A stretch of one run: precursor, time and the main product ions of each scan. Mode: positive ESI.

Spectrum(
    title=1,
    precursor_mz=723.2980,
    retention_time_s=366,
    data=[(95.0136,6),(163.0746,9),(277.1770,6),(295.6842,6),(305.1917,6),(365.1339,14),(381.1099,100),(382.1138,49),(383.1049,9),(721.4689,10)]
)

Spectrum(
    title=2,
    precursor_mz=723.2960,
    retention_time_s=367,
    data=[(135.1174,3),(163.0722,3),(295.0317,3),(365.1380,3),(381.1096,100),(382.1128,30),(383.1089,18),(391.0777,3),(549.8125,3),(550.7826,3)]
)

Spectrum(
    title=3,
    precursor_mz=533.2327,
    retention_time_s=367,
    data=[(105.0339,14),(163.0755,11),(301.0387,5),(362.1273,100),(363.1306,19),(381.0972,8),(399.1097,15),(503.1376,21),(504.1459,6),(521.1465,5)]
)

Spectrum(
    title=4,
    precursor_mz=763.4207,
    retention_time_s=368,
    data=[(146.9777,9),(221.0554,9),(272.0902,8),(321.1431,13),(365.1360,25),(421.2314,100),(422.2355,31),(423.0947,8),(437.0883,10),(439.0770,8)]
)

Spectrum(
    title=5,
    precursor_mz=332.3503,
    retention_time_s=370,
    data=[(99.0537,35),(105.0333,50),(149.0594,100),(151.0962,34),(155.1109,35),(231.8863,34),(237.2147,34),(240.2645,37),(259.2199,39),(266.1769,34)]
)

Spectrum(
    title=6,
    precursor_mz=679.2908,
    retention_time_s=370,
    data=[(143.1082,5),(266.9754,5),(337.1031,26),(337.1895,7),(338.1082,8),(365.1357,100),(366.1389,24),(549.8174,5),(593.3635,5),(677.3754,5)]
)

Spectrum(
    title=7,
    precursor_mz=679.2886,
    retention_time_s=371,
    data=[(117.0702,11),(215.1663,19),(337.1013,43),(337.1638,10),(337.2129,13),(338.1045,21),(359.2160,11),(365.1351,100),(366.1399,42),(367.1434,12)]
)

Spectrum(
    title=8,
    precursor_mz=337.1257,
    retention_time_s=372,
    data=[(165.1198,51),(225.0443,43),(263.2366,43),(295.1598,49),(296.2522,43),(307.1295,43),(312.1392,40),(332.1737,45),(335.1251,100),(335.1681,36)]
)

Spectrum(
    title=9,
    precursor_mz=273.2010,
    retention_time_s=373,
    data=[(103.0527,21),(128.0595,35),(156.0945,57),(183.0754,24),(197.1326,88),(212.1573,40),(225.1291,92),(230.2151,22),(255.1753,100),(256.1772,31)]
)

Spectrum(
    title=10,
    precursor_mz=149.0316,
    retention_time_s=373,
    data=[(105.0360,31),(121.0276,100),(122.0316,23),(132.0088,36)]
)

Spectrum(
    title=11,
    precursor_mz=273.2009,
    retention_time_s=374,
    data=[(168.0947,12),(175.1099,11),(182.1080,11),(197.1325,19),(198.1374,21),(225.1277,57),(226.1289,16),(240.1495,9),(255.1750,100),(256.1794,18)]
)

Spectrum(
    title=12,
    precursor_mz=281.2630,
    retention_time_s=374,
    data=[(93.0676,13),(121.0284,33),(123.1180,28),(149.0224,100),(183.0081,14),(183.1373,13),(193.1541,19),(211.1086,14),(245.2254,26),(263.2396,29)]
)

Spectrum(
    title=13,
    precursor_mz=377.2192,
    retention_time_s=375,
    data=[(192.9595,8),(208.1179,10),(221.9735,8),(228.0513,8),(251.1658,8),(257.1020,8),(293.1396,8),(296.0743,9),(297.2399,100),(298.2447,34)]
)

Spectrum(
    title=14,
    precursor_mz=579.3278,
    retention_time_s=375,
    data=[(114.0971,5),(133.0858,6),(301.1405,100),(302.1468,18),(319.1953,6),(337.2082,7),(522.3293,6),(576.3266,8),(577.3318,8),(579.3234,20)]
)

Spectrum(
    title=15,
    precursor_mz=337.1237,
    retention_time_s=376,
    data=[(105.0727,32),(133.0869,35),(151.0932,34),(247.1708,38),(293.1213,44),(295.1686,32),(311.1325,32),(314.1460,53),(316.1412,38),(335.1208,100)]
)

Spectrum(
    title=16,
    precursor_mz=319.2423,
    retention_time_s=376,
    data=[(91.0578,48),(95.0873,48),(117.0638,44),(129.0266,48),(209.1000,52),(230.9215,62),(275.1530,100),(279.0438,48),(298.0755,54),(317.2051,48)]
)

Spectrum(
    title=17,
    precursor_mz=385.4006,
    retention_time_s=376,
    data=[(131.0557,5),(133.1066,4),(141.9594,4),(155.0713,4),(167.9780,4),(217.1305,4),(323.2446,4),(324.3245,100),(325.3325,21),(383.2190,4)]
)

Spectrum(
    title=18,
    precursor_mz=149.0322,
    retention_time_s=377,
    data=[(95.0835,17),(105.0380,17),(121.0289,100),(147.1149,17)]
)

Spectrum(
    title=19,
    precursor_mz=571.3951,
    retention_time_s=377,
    data=[(149.0221,100),(205.0844,48),(279.1599,85),(280.1623,14),(293.2079,18),(294.2135,9),(295.2176,6),(301.1405,58),(302.1433,6),(410.2098,6)]
)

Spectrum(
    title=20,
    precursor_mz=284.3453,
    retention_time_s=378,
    data=[(140.1177,69),(177.1627,71),(180.0795,100),(187.1463,53),(191.1355,45),(197.1801,43),(221.2247,41),(231.0847,41),(266.7351,51),(268.0003,41)]
)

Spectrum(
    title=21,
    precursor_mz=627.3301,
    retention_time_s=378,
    data=[(135.0436,9),(177.1159,10),(267.2192,10),(301.1408,100),(301.2135,13),(302.1413,26),(311.2386,11),(349.1401,60),(349.2320,10),(350.1337,14)]
)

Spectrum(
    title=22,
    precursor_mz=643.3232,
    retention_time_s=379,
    data=[(161.0954,14),(227.2009,12),(301.1412,14),(317.2011,11),(319.2223,17),(349.1419,26),(365.1357,100),(366.1418,40),(367.1106,13),(373.2513,10)]
)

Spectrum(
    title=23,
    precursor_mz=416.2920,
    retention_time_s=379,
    data=[(141.1095,3),(151.0946,18),(152.1011,4),(207.2097,4),(319.2838,100),(320.2874,16),(321.2913,9),(326.2219,4),(336.3074,4),(361.1858,4)]
)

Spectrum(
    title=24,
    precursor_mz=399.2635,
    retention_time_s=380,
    data=[(121.1012,10),(133.0866,20),(151.0959,50),(152.1006,9),(176.1058,9),(221.1568,9),(228.2015,9),(319.2834,100),(320.2860,19),(397.3305,9)]
)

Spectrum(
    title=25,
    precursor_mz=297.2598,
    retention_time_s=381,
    data=[(109.1009,17),(127.1113,30),(135.1174,17),(155.1421,27),(169.1220,100),(170.1246,30),(251.2355,38),(257.2473,52),(277.2188,26),(279.2314,58)]
)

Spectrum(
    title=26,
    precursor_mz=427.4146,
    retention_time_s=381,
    data=[(128.1090,2),(211.0883,2),(324.3267,100),(325.3294,25),(326.3352,4)]
)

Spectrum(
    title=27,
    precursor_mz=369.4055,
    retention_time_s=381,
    data=[(151.1499,29),(209.0855,28),(285.2786,25),(324.3214,49),(325.3326,34),(327.1983,100),(337.1928,26),(345.2079,72),(350.3037,25),(361.2271,28)]
)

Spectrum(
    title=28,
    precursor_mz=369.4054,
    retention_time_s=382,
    data=[(131.0920,36),(137.0982,31),(175.0571,34),(227.1303,38),(267.2709,33),(324.3254,100),(327.1898,45),(328.1763,36),(337.1744,36),(345.2087,44)]
)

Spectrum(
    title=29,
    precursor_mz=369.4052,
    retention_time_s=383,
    data=[(95.0872,23),(118.0877,22),(138.1711,21),(227.1302,28),(324.3280,100),(325.3282,35),(328.2143,28),(345.2073,38),(355.1014,28),(367.1333,25)]
)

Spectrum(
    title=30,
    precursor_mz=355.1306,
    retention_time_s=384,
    data=[(91.0558,33),(119.0481,31),(152.0598,45),(163.0744,100),(165.0691,54),(177.0898,69),(178.0820,34),(331.2966,56),(338.3379,51),(353.2727,42)]
)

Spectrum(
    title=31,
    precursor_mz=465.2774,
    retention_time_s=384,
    data=[(97.1024,9),(173.1538,8),(274.1964,7),(315.1799,7),(336.1822,8),(352.2338,8),(383.1553,7),(385.2901,100),(386.2974,29),(463.3059,20)]
)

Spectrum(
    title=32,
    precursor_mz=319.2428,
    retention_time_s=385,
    data=[(107.0896,32),(139.1122,64),(199.1643,54),(211.2077,100),(212.2134,47),(236.1379,36),(247.2420,46),(265.2497,34),(283.2633,62),(285.2403,74)]
)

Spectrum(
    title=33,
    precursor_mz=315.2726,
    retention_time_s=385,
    data=[(121.1003,36),(123.1157,23),(135.1170,45),(149.0596,56),(205.1950,100),(223.2042,91),(224.2101,27),(241.2132,22),(279.2274,24),(297.2393,54)]
)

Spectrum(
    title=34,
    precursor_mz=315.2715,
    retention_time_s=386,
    data=[(121.1000,44),(135.1157,33),(149.0588,44),(163.1481,29),(205.1948,100),(206.1985,28),(223.2052,90),(224.2097,29),(279.2345,29),(297.2429,46)]
)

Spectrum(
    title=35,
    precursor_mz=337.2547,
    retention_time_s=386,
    data=[(95.0486,76),(173.1318,66),(177.1336,83),(192.0877,100),(296.2625,76),(319.2713,69),(328.2250,69)]
)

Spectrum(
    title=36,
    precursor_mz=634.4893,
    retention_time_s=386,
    data=[(121.0634,22),(147.0839,26),(167.0696,24),(319.2201,88),(323.2560,29),(337.1041,27),(337.2354,50),(339.1550,33),(617.4288,100),(618.4296,35)]
)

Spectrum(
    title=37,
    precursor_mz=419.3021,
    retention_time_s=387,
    data=[(105.0329,90),(116.0614,37),(133.0869,42),(134.1003,40),(163.0750,100),(164.0765,38),(171.0350,38),(285.1245,44),(294.1379,42),(371.1455,38)]
)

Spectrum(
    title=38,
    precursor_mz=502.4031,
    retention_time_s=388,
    data=[(131.0693,14),(133.0869,26),(291.2310,32),(292.2315,11),(335.2606,13),(359.2059,63),(360.2113,20),(485.3472,100),(486.3495,50),(487.3562,14)]
)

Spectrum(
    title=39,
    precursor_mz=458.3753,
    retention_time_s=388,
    data=[(119.0815,12),(165.0916,10),(291.2342,12),(315.1810,100),(316.1846,16),(317.1917,17),(439.3309,12),(441.3206,82),(442.3282,32),(455.1859,13)]
)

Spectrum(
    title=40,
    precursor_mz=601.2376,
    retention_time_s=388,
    data=[(105.0360,65),(163.0721,71),(188.1021,58),(198.0353,58),(345.1875,50),(365.1374,100),(391.2075,50),(593.9253,52),(594.4082,77),(599.3580,79)]
)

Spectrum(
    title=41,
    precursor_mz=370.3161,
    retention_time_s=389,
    data=[(97.9703,8),(121.0618,13),(134.0841,8),(165.0886,18),(209.1131,9),(227.1285,100),(228.1309,24),(255.1801,9),(259.2455,9),(324.3244,14)]
)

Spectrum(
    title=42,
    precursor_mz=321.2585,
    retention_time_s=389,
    data=[(109.0987,6),(147.1100,6),(220.0965,6),(226.9447,6),(252.0709,6),(257.2646,6),(273.1865,6),(301.1451,6),(301.1839,7),(319.2245,100)]
)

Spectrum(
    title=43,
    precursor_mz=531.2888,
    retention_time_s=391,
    data=[(133.0851,30),(142.9383,100),(195.0586,28),(235.2009,29),(319.2221,28),(363.2506,44),(411.3049,28),(451.2975,35),(520.8684,42),(529.3603,61)]
)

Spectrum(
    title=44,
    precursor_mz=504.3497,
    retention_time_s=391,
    data=[(133.0864,6),(177.1116,10),(239.1469,8),(280.1101,9),(407.3357,100),(408.3406,31),(409.3418,10),(424.3629,45),(425.3670,8),(467.8080,6)]
)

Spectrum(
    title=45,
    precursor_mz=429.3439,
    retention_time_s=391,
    data=[(95.0834,62),(144.1050,90),(153.1289,67),(209.1430,69),(215.1997,85),(232.1284,69),(275.2639,67),(303.1839,90),(369.3043,100),(427.2880,100)]
)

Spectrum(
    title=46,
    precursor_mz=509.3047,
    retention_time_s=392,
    data=[(98.9765,9),(133.0897,17),(139.9911,10),(169.1964,9),(240.1510,9),(280.1143,26),(327.2055,13),(429.3186,100),(430.3233,16),(507.3281,24)]
)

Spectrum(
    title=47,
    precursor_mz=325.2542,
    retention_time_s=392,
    data=[(123.1201,21),(128.0662,22),(137.0982,19),(140.9874,19),(179.0357,18),(199.0206,18),(283.1568,18),(285.2772,100),(286.2717,21),(306.2481,25)]
)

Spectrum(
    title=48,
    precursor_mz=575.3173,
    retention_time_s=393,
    data=[(142.9364,63),(163.0760,100),(195.0535,70),(265.1049,88),(271.1637,63),(471.3303,62),(494.3061,83),(495.3219,65),(496.3327,62),(573.2610,63)]
)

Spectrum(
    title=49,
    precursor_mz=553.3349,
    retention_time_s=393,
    data=[(133.0852,4),(139.1122,5),(177.1096,4),(266.1864,4),(327.1982,5),(451.3686,5),(473.3459,100),(474.3493,30),(475.3438,6),(551.3561,5)]
)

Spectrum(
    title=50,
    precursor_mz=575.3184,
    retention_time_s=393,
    data=[(142.9396,46),(163.0805,68),(210.1129,46),(239.0866,64),(337.2728,59),(364.2484,64),(455.3297,100),(471.3255,71),(494.3073,61),(496.4222,88)]
)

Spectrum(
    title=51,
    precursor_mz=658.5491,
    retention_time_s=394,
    data=[(124.0815,64),(142.0919,60),(271.2672,67),(306.9409,58),(315.2869,93),(353.2180,71),(599.3246,58),(641.4811,100),(642.4840,60),(656.4822,60)]
)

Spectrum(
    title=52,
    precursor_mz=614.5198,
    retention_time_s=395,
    data=[(124.0859,23),(210.1222,21),(233.0803,27),(239.0951,22),(241.0265,21),(283.2583,25),(337.1096,29),(499.3496,25),(597.4616,100),(598.4585,55)]
)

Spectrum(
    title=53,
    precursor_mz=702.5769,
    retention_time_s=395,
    data=[(102.0648,38),(133.0842,32),(163.0759,50),(177.1123,48),(254.1392,33),(337.1033,100),(569.2836,37),(685.5054,96),(686.5128,66),(700.5225,41)]
)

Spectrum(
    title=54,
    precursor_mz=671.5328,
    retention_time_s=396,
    data=[(133.0859,100),(177.1134,86),(213.2194,31),(221.1393,37),(257.2466,68),(283.2635,37),(301.2732,30),(353.2178,32),(503.3123,51),(653.2958,29)]
)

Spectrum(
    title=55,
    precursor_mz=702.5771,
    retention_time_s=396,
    data=[(133.0854,41),(143.1104,33),(169.1937,34),(177.1096,43),(221.1594,33),(233.9858,32),(271.2623,45),(337.0906,34),(365.1339,36),(685.5077,100)]
)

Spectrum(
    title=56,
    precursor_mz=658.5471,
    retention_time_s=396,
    data=[(133.0876,34),(183.1236,18),(314.9270,18),(327.2025,26),(543.3834,30),(561.3947,100),(562.4030,42),(641.4850,83),(642.4960,36),(644.4970,19)]
)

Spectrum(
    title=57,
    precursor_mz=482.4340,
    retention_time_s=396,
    data=[(95.0504,9),(133.0864,18),(163.1481,10),(177.1114,14),(221.1393,13),(283.1746,34),(325.1559,9),(446.3215,9),(465.3776,100),(466.3809,24)]
)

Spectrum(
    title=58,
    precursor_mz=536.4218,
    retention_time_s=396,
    data=[(102.0640,29),(133.0833,35),(133.1028,26),(301.2725,38),(327.1953,30),(342.7683,29),(527.8784,100),(528.3784,80),(530.3567,35),(534.4899,33)]
)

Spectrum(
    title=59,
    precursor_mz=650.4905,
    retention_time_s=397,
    data=[(175.0966,39),(221.1446,29),(283.2620,100),(285.8429,29),(321.2456,40),(337.0990,29),(392.7896,29),(457.7809,33),(630.4703,45),(648.5057,39)]
)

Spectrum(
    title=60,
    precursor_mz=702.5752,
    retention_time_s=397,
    data=[(105.0359,8),(133.0828,10),(365.1351,10),(561.3857,7),(587.4061,9),(605.4233,100),(606.4261,36),(607.4380,7),(685.5100,32),(687.5210,9)]
)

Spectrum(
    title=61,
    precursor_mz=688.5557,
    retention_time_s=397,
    data=[(133.0838,56),(177.1122,57),(310.1867,73),(365.1281,87),(503.3089,100),(605.4268,71),(606.4266,54),(645.6162,43),(671.4973,92),(672.4996,54)]
)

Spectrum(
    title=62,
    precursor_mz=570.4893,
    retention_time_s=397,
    data=[(124.0838,11),(133.0849,21),(227.2351,13),(271.1560,11),(315.2897,13),(337.1087,13),(353.2173,12),(371.2245,39),(553.4323,100),(554.4342,34)]
)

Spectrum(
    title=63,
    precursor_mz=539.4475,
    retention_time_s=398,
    data=[(133.0852,100),(169.1930,28),(177.1110,65),(213.2227,25),(221.1391,24),(257.2478,54),(258.2492,15),(265.1645,18),(301.2737,24),(371.2277,37)]
)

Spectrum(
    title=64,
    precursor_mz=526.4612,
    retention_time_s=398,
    data=[(133.0853,12),(177.1102,10),(178.1244,8),(221.1332,11),(315.2896,10),(327.1992,52),(328.2195,10),(509.4062,100),(510.4106,28),(511.4076,11)]
)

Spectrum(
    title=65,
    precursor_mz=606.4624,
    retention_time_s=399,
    data=[(123.1164,49),(175.0861,51),(177.1132,100),(199.1250,55),(293.2006,59),(337.1064,51),(375.2376,51),(508.2081,51),(530.2788,55),(594.4192,53)]
)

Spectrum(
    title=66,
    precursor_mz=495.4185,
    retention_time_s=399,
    data=[(133.0859,100),(169.1955,23),(177.1122,52),(213.2222,14),(221.1365,34),(239.1512,13),(257.2469,35),(283.1755,12),(301.2718,16),(327.2021,42)]
)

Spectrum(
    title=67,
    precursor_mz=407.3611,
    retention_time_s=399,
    data=[(133.0860,100),(151.0963,18),(169.1969,17),(177.1119,27),(187.0266,14),(221.1346,15),(239.1490,75),(257.2434,25),(301.2743,16),(311.2570,16)]
)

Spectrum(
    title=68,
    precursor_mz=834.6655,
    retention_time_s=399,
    data=[(125.0042,29),(133.0852,50),(177.1103,51),(279.1035,30),(283.2594,28),(633.2944,28),(737.4990,100),(738.4948,38),(739.5031,46),(817.5960,68)]
)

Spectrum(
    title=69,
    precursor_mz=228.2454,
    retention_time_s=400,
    data=[(97.1005,58),(112.0948,79),(128.9526,68),(135.1171,53),(145.9260,97),(163.9397,55),(186.9567,95),(186.9804,58),(191.1776,100),(209.1919,84)]
)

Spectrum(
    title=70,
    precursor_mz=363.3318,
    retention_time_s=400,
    data=[(107.0697,12),(111.1192,9),(133.0861,62),(151.0951,10),(169.1913,19),(177.1104,45),(195.1214,100),(196.1244,11),(213.2191,11),(257.2437,12)]
)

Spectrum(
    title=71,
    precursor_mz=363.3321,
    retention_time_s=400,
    data=[(113.1329,8),(133.0857,60),(134.0897,8),(151.0974,19),(169.1947,12),(177.1116,27),(195.1226,100),(213.2236,7),(257.2440,12),(319.2855,7)]
)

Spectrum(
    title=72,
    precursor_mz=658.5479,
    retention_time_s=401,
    data=[(133.0845,24),(275.2585,49),(309.1909,20),(341.2654,80),(342.2694,25),(369.1263,39),(385.1791,21),(459.2827,46),(641.4797,100),(642.4907,41)]
)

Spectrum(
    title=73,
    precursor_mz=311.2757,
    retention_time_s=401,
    data=[(91.0577,40),(95.0834,70),(121.1007,100),(135.1187,42),(149.0188,49),(150.1348,44),(237.2202,82),(238.2272,47),(275.1994,39),(289.2211,40)]
)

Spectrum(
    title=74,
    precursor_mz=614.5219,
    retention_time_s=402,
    data=[(177.1075,36),(221.1377,28),(337.1035,47),(353.2160,15),(415.2527,35),(453.7448,15),(597.4579,100),(598.4579,53),(599.4591,23),(612.3961,15)]
)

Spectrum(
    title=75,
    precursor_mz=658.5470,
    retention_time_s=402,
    data=[(133.0860,55),(177.1108,47),(183.2084,24),(221.1364,24),(271.2685,28),(321.2399,26),(459.2781,46),(641.4821,100),(642.4832,53),(643.4744,23)]
)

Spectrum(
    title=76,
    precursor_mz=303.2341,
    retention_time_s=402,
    data=[(111.1162,11),(117.0208,9),(145.0865,100),(146.0905,20),(191.0902,12),(192.1180,10),(201.1474,22),(219.1524,9),(241.2182,9),(287.2518,11)]
)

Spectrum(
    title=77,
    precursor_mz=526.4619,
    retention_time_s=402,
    data=[(131.0693,9),(133.0856,25),(173.1528,10),(177.1105,12),(221.1388,12),(327.2018,52),(328.1992,13),(509.4051,100),(510.4063,30),(511.4101,13)]
)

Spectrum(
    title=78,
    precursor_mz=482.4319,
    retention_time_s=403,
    data=[(133.0858,21),(177.1144,11),(221.1375,8),(239.1446,11),(283.1758,90),(284.1774,13),(315.2859,7),(465.3780,100),(466.3844,25),(467.3814,10)]
)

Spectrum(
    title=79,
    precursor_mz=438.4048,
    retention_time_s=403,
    data=[(133.0860,16),(177.1129,14),(217.2067,6),(221.1368,8),(239.1487,57),(241.1472,7),(271.2708,8),(355.2795,9),(421.3528,100),(422.3596,18)]
)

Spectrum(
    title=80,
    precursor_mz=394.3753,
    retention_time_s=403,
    data=[(125.1343,14),(133.0843,32),(141.1103,10),(151.0975,13),(177.1120,19),(195.1225,93),(271.2631,12),(325.1969,9),(377.3270,100),(378.3292,27)]
)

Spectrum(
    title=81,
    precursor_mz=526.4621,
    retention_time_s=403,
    data=[(133.0870,15),(177.1111,14),(178.1157,9),(221.1334,12),(315.2896,10),(327.2007,49),(328.1992,14),(509.4056,100),(510.4104,25),(511.4169,12)]
)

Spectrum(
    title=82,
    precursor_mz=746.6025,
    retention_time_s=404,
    data=[(133.0860,41),(177.1114,48),(222.1186,30),(265.1626,41),(283.2658,44),(284.2613,63),(309.1956,33),(480.8307,29),(729.5392,100),(730.5383,69)]
)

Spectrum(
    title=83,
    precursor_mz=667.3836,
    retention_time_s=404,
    data=[(325.1979,78),(326.2013,12),(327.2021,12),(351.2491,22),(365.1385,100),(366.1382,32),(367.2010,13),(663.4646,42),(664.4650,57),(665.4627,26)]
)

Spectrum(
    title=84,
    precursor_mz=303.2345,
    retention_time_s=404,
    data=[(107.0698,15),(111.1161,7),(138.9927,7),(145.0856,100),(146.0880,15),(165.0865,8),(173.0873,11),(201.1493,18),(219.1594,8),(285.2712,19)]
)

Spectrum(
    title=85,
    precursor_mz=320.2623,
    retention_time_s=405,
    data=[(123.1136,6),(126.1342,9),(145.0858,100),(146.0881,10),(201.1467,33),(202.1529,10),(230.1426,8),(300.2683,12),(303.2171,11),(318.2085,10)]
)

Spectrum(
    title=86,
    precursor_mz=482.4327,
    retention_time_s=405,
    data=[(133.0849,16),(177.1128,12),(183.2066,7),(283.1750,62),(284.1789,14),(285.1765,7),(384.2306,7),(465.3767,100),(466.3846,20),(467.3822,9)]
)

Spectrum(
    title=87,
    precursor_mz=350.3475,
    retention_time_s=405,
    data=[(107.0670,20),(113.1329,18),(121.1055,35),(133.0869,28),(151.0977,100),(152.0974,18),(239.2385,20),(309.1349,20),(333.2978,84),(348.7358,19)]
)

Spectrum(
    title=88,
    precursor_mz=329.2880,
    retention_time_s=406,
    data=[(121.1014,19),(123.1166,16),(135.1171,26),(137.1319,16),(219.2107,83),(220.2141,17),(237.2214,100),(238.2252,18),(311.2578,35),(312.2607,13)]
)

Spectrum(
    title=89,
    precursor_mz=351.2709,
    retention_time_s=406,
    data=[(113.1339,29),(121.0312,14),(123.1202,15),(127.1500,16),(133.0847,50),(151.0963,100),(319.2216,14),(333.2984,31),(348.7437,25),(349.2442,24)]
)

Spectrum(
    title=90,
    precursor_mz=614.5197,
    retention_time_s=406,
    data=[(133.0870,16),(177.1127,16),(221.1378,17),(265.1638,17),(315.2887,11),(337.1038,11),(415.2523,20),(597.4570,100),(598.4579,30),(599.4600,11)]
)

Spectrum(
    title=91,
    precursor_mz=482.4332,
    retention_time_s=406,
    data=[(133.0842,15),(177.1118,15),(183.2091,7),(221.1369,8),(239.1483,7),(271.2618,11),(283.1754,74),(284.1764,15),(465.3790,100),(466.3798,29)]
)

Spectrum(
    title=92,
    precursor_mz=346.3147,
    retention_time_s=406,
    data=[(121.1016,16),(135.1157,15),(219.2106,89),(220.2149,19),(237.2207,100),(238.2231,20),(255.2306,13),(311.2572,46),(312.2617,11),(329.2693,16)]
)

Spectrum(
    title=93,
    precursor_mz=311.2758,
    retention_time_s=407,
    data=[(92.0279,73),(121.0640,68),(121.1031,100),(123.0783,68),(149.0237,76),(164.9895,59),(187.0131,62),(219.2111,100),(221.2336,62),(247.2445,68)]
)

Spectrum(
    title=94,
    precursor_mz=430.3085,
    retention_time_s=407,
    data=[(133.0881,9),(151.0948,22),(188.1024,9),(188.1295,6),(271.2625,9),(308.1367,8),(329.1820,7),(333.2997,100),(334.3037,24),(335.3031,7)]
)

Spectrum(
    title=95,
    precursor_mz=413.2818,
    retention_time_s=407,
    data=[(108.0506,13),(133.0850,20),(151.0973,73),(184.0721,12),(271.2662,11),(333.2997,100),(334.3078,36),(335.3009,12),(411.2535,15),(413.2857,15)]
)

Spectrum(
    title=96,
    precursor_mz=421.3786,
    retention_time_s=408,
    data=[(129.0164,56),(133.0862,46),(157.0124,75),(185.0803,80),(213.0749,55),(217.0333,97),(239.1486,91),(259.1539,100),(273.0976,64),(361.2221,75)]
)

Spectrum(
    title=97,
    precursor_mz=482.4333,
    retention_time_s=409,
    data=[(133.0854,20),(177.1124,21),(183.2137,10),(221.1384,11),(283.1745,56),(284.1791,14),(399.3060,18),(400.3134,11),(465.3785,100),(466.3806,41)]
)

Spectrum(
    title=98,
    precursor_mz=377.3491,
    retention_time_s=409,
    data=[(113.1328,10),(133.0847,46),(151.0923,10),(175.1466,9),(177.1125,16),(189.1260,10),(195.1218,100),(196.1232,16),(230.1456,11),(281.2388,9)]
)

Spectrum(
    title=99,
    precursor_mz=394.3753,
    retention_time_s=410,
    data=[(133.0841,17),(151.0943,11),(177.1096,17),(183.2119,7),(195.1229,100),(196.1277,27),(197.1227,7),(353.1731,7),(377.3252,69),(378.3284,21)]
)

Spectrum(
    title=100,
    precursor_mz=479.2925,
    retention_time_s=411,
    data=[(133.0866,7),(177.1117,16),(283.1750,42),(399.3078,100),(400.3108,25),(413.1546,6),(454.1728,6),(465.3767,27),(466.3882,6),(479.2943,7)]
)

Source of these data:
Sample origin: Homo sapiens
Instrument: maXis
Sample: material: skin swab
Study: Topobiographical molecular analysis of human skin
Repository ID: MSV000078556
